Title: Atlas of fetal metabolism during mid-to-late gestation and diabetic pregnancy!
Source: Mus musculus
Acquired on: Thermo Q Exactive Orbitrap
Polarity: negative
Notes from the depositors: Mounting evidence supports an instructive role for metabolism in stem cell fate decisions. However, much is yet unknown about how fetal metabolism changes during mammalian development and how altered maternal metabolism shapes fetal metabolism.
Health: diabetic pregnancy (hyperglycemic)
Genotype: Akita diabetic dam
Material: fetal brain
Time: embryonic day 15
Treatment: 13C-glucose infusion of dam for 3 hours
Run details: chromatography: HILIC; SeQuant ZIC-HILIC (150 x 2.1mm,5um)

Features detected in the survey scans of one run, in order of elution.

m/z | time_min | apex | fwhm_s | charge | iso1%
118.9698 | 19.00 | 2.3e4 | 24 | - | -
139.9917 | 19.00 | 2.3e4 | 31 | - | -
244.8911 | 19.00 | 2.2e4 | 27 | - | -
166.0487 | 19.00 | 2.2e4 | 38 | - | -
120.9598 | 19.00 | 2.0e4 | 27 | - | -
160.9189 | 19.00 | 1.9e4 | 23 | - | -
154.9264 | 19.00 | 1.9e4 | 14 | - | -
554.6709 | 19.00 | 1.8e4 | 52 | - | -
154.8619 | 19.00 | 1.7e4 | 23 | - | -
478.7224 | 19.00 | 1.5e4 | 52 | - | -
674.6366 | 19.05 | 6.3e4 | 52 | - | -
156.9375 | 19.05 | 5.8e4 | 100 | - | -
154.9339 | 19.05 | 5.6e4 | 23 | - | -
432.7342 | 19.05 | 4.8e4 | 48 | - | -
176.9368 | 19.05 | 3.8e4 | 24 | - | -
516.7164 | 19.05 | 3.7e4 | 27 | - | -
182.9788 | 19.05 | 3.1e4 | 41 | - | -
734.5737 | 19.05 | 3.1e4 | 48 | - | -
567.6931 | 19.05 | 3.0e4 | 41 | - | -
758.6184 | 19.05 | 2.9e4 | 41 | - | -
184.9861 | 19.05 | 2.9e4 | 166 | - | -
401.7808 | 19.05 | 2.8e4 | 38 | - | -
872.4843 | 19.05 | 2.6e4 | 28 | - | -
552.6731 | 19.05 | 2.6e4 | 48 | - | -
628.6621 | 19.05 | 2.2e4 | 44 | - | -
585.6721 | 19.05 | 2.1e4 | 28 | - | -
736.5716 | 19.05 | 2.0e4 | 51 | - | -
160.9241 | 19.11 | 6.9e4 | 45 | - | -
266.0087 | 19.11 | 6.6e4 | 93 | - | -
72.9606 | 19.11 | 6.3e4 | 34 | - | -
198.8712 | 19.11 | 5.3e4 | 27 | - | -
116.9900 | 19.11 | 4.4e4 | 38 | - | -
712.5926 | 19.11 | 2.9e4 | 52 | - | -
586.6711 | 19.11 | 2.9e4 | 17 | - | -
650.5923 | 19.11 | 2.7e4 | 52 | - | -
697.6183 | 19.11 | 2.1e4 | 34 | - | -
796.5749 | 19.17 | 2.7e4 | 48 | - | -
627.6628 | 19.17 | 2.5e4 | 45 | - | -
220.9263 | 19.17 | 1.6e4 | 48 | - | -
836.5274 | 19.23 | 2.0e4 | 28 | - | -
182.9481 | 19.23 | 1.7e4 | 31 | - | -
850.5027 | 19.23 | 1.4e4 | 31 | - | -
182.9343 | 19.29 | 7.6e4 | 94 | - | -
94.9685 | 19.29 | 1.5e4 | 55 | - | -
720.5977 | 19.29 | 1.2e4 | 17 | - | -
856.5089 | 19.34 | 1.6e4 | 31 | - | -
178.9013 | 19.34 | 1.4e4 | 198 | - | -
520.7254 | 19.34 | 1.1e4 | 38 | - | -
182.9537 | 19.40 | 6.5e4 | 107 | - | -
182.8979 | 19.40 | 3.1e4 | 52 | - | -
184.8924 | 19.40 | 1.2e4 | 48 | - | -
470.7579 | 19.51 | 1.4e4 | 38 | - | -
583.6887 | 19.51 | 1.2e4 | 17 | - | -
81.9682 | 19.51 | 1.2e4 | 35 | - | -
496.7507 | 19.57 | 1.4e4 | 45 | - | -
163.0597 | 19.57 | 1.2e4 | 17 | - | -
182.8954 | 19.69 | 3.5e4 | 41 | - | -
396.7930 | 19.69 | 2.0e4 | 48 | - | -
340.8274 | 19.75 | 2.5e4 | 41 | - | -
518.7312 | 19.75 | 1.5e4 | 31 | - | -
161.9427 | 19.75 | 1.4e4 | 38 | - | -
522.7252 | 19.75 | 1.2e4 | 28 | - | -
370.8022 | 19.81 | 1.9e4 | 45 | - | -
294.8494 | 19.81 | 1.8e4 | 45 | - | -
117.9528 | 19.81 | 1.8e4 | 38 | - | -
336.8064 | 19.81 | 1.7e4 | 24 | - | -
403.9199 | 19.81 | 1.3e4 | 35 | - | -
492.7395 | 19.81 | 1.3e4 | 21 | - | -
392.7714 | 19.81 | 1.2e4 | 24 | - | -
380.8198 | 19.86 | 2.4e4 | 42 | - | -
272.8359 | 19.86 | 1.3e4 | 38 | - | -
254.8609 | 19.92 | 4.3e4 | 48 | - | -
298.8747 | 19.92 | 3.6e4 | 31 | - | -
266.8909 | 19.92 | 2.3e4 | 31 | - | -
365.9640 | 19.92 | 1.8e4 | 62 | - | -
426.8053 | 19.92 | 1.5e4 | 31 | - | -
270.8467 | 19.92 | 1.2e4 | 28 | - | -
512.7278 | 19.92 | 1.2e4 | 14 | - | -
304.8674 | 19.98 | 4.8e4 | 31 | - | -
278.8756 | 19.98 | 2.7e4 | 28 | - | -
376.7969 | 19.98 | 2.5e4 | 41 | - | -
360.8231 | 19.98 | 2.4e4 | 35 | - | -
320.8319 | 19.98 | 2.1e4 | 31 | - | -
324.8538 | 19.98 | 1.6e4 | 27 | - | -
364.8459 | 19.98 | 1.6e4 | 24 | - | -
256.8613 | 19.98 | 1.5e4 | 21 | - | -
442.7671 | 19.98 | 1.3e4 | 24 | - | -
332.8631 | 19.98 | 1.2e4 | 31 | - | -
210.9242 | 20.04 | 5.4e4 | 42 | - | -
216.9291 | 20.04 | 5.2e4 | 42 | - | -
448.7864 | 20.04 | 2.8e4 | 24 | - | -
182.9485 | 20.04 | 1.6e4 | 63 | - | -
386.8237 | 20.04 | 1.5e4 | 21 | - | -
343.9565 | 20.04 | 1.4e4 | 42 | - | -
409.9277 | 20.04 | 1.3e4 | 21 | - | -
408.8043 | 20.04 | 1.2e4 | 21 | - | -
192.9138 | 20.04 | 1.1e4 | 42 | - | -
326.8491 | 20.09 | 7.9e4 | 31 | - | -
270.8912 | 20.09 | 5.6e4 | 45 | - | -
250.9169 | 20.09 | 2.7e4 | 38 | - | -
182.9449 | 20.09 | 2.6e4 | 28 | - | -
282.9011 | 20.09 | 2.5e4 | 38 | - | -
222.9089 | 20.09 | 1.9e4 | 21 | - | -
287.9907 | 20.09 | 1.5e4 | 35 | - | -
388.8508 | 20.09 | 1.4e4 | 167 | - | -
458.7976 | 20.09 | 1.3e4 | 45 | - | -
306.0009 | 20.09 | 1.3e4 | 49 | - | -
426.7925 | 20.09 | 1.1e4 | 31 | - | -
366.8413 | 20.15 | 3.1e4 | 31 | - | -
344.8494 | 20.15 | 2.5e4 | 56 | - | -
327.9827 | 20.15 | 1.9e4 | 59 | - | -
432.8126 | 20.15 | 1.8e4 | 24 | - | -
178.9320 | 20.15 | 1.4e4 | 35 | - | -
322.8687 | 20.15 | 1.3e4 | 52 | - | -
244.9039 | 20.21 | 1.2e5 | 46 | - | -
238.8871 | 20.21 | 5.6e4 | 46 | - | -
288.8932 | 20.21 | 3.1e4 | 170 | - | -
370.8499 | 20.21 | 3.1e4 | 56 | - | -
392.8315 | 20.21 | 1.9e4 | 52 | - | -
182.9810 | 20.21 | 1.8e4 | 73 | - | -
174.9161 | 20.21 | 1.7e4 | 52 | - | -
292.8730 | 20.21 | 1.6e4 | 38 | - | -
304.8583 | 20.21 | 1.5e4 | 70 | - | -
310.8832 | 20.21 | 1.5e4 | 42 | - | -
240.8881 | 20.21 | 1.4e4 | 45 | - | -
352.8385 | 20.21 | 1.2e4 | 94 | - | -
310.8754 | 20.27 | 6.0e4 | 49 | - | -
330.8573 | 20.27 | 2.3e4 | 56 | - | -
350.8676 | 20.27 | 2.3e4 | 45 | - | -
143.9136 | 20.33 | 1.3e4 | 108 | - | -
393.9537 | 20.38 | 1.2e4 | 59 | - | -
182.8957 | 20.44 | 2.7e4 | 25 | - | -
296.8804 | 20.50 | 1.7e4 | 184 | - | -
140.9761 | 20.56 | 9.5e4 | 183 | - | -
316.8903 | 20.62 | 1.9e4 | 164 | - | -
224.9136 | 20.62 | 1.7e4 | 173 | - | -
255.9168 | 20.73 | 1.9e4 | 159 | - | -
120.9703 | 20.79 | 1.8e5 | 466 | - | -
234.9429 | 20.85 | 4.0e4 | 156 | - | -
78.9572 | 20.85 | 1.7e4 | 245 | - | -
185.0259 | 20.85 | 1.2e4 | 35 | - | -
166.0290 | 20.85 | 1.2e4 | 143 | - | -
182.9542 | 20.90 | 6.7e4 | 129 | - | -
178.9736 | 20.90 | 2.8e4 | 160 | - | -
118.9496 | 20.90 | 1.8e4 | 170 | - | -
352.8920 | 20.90 | 1.3e4 | 153 | - | -
276.8995 | 20.97 | 2.2e4 | 149 | - | -
182.9392 | 20.97 | 1.8e4 | 21 | - | -
254.9173 | 21.02 | 1.6e5 | 166 | - | -
182.9364 | 21.02 | 7.8e4 | 80 | - | -
354.8761 | 21.02 | 5.7e4 | 169 | - | -
182.9972 | 21.02 | 2.1e4 | 31 | - | -
300.9023 | 21.02 | 1.4e4 | 163 | - | -
260.9219 | 21.02 | 1.2e4 | 153 | - | -
394.8567 | 21.02 | 1.2e4 | 156 | - | -
160.9628 | 21.08 | 2.6e4 | 153 | - | -
176.9399 | 21.08 | 2.4e4 | 156 | - | -
158.9419 | 21.08 | 2.3e4 | 166 | - | -
232.9352 | 21.08 | 1.2e4 | 159 | - | -
200.9554 | 21.14 | 7.2e4 | 160 | - | -
182.9779 | 21.14 | 2.7e4 | 49 | - | -
166.0598 | 21.14 | 1.2e4 | 97 | - | -
182.9554 | 21.25 | 7.1e4 | 59 | - | -
182.9443 | 21.31 | 2.6e4 | 49 | - | -
138.9808 | 21.37 | 1.5e4 | 222 | - | -
173.9681 | 21.37 | 1.4e4 | 167 | - | -
372.8737 | 21.37 | 1.3e4 | 160 | - | -
154.9577 | 21.43 | 6.3e4 | 173 | - | -
172.9683 | 21.49 | 2.5e5 | 173 | - | -
194.9504 | 21.49 | 1.3e5 | 156 | - | -
182.9340 | 21.49 | 7.6e4 | 55 | - | -
315.8831 | 21.49 | 1.8e4 | 172 | - | -
300.9145 | 21.49 | 1.5e4 | 156 | - | -
166.0596 | 21.49 | 1.2e4 | 14 | - | -
342.8703 | 21.49 | 1.2e4 | 149 | - | -
266.9274 | 21.55 | 2.9e4 | 157 | - | -
182.9899 | 21.61 | 7.6e4 | 45 | - | -
336.8655 | 21.61 | 2.8e4 | 179 | - | -
198.9475 | 21.61 | 1.7e4 | 149 | - | -
134.9835 | 21.66 | 7.0e4 | 160 | - | -
154.9702 | 21.66 | 4.2e4 | 153 | - | -
292.9143 | 21.66 | 2.0e4 | 146 | - | -
250.9459 | 21.72 | 2.4e5 | 173 | - | -
182.9872 | 21.72 | 6.9e4 | 45 | - | -
376.8578 | 21.72 | 3.5e4 | 172 | - | -
254.9290 | 21.72 | 2.2e4 | 146 | - | -
166.0597 | 21.72 | 1.3e4 | 14 | - | -
312.9083 | 21.72 | 1.3e4 | 143 | - | -
294.9094 | 21.78 | 4.7e4 | 159 | - | -
182.9295 | 21.78 | 4.5e4 | 42 | - | -
194.9625 | 21.78 | 1.9e4 | 153 | - | -
184.9847 | 21.84 | 2.1e4 | 45 | - | -
192.9737 | 21.84 | 1.5e4 | 153 | - | -
103.9970 | 21.89 | 1.2e4 | 208 | - | -
505.9845 | 21.89 | 1.2e4 | 208 | - | -
234.9308 | 21.95 | 1.7e4 | 172 | - | -
251.9454 | 22.07 | 2.9e4 | 159 | - | -
134.9591 | 22.12 | 3.9e4 | 177 | - | -
212.9485 | 22.12 | 1.6e4 | 139 | - | -
166.0597 | 22.12 | 1.4e4 | 28 | - | -
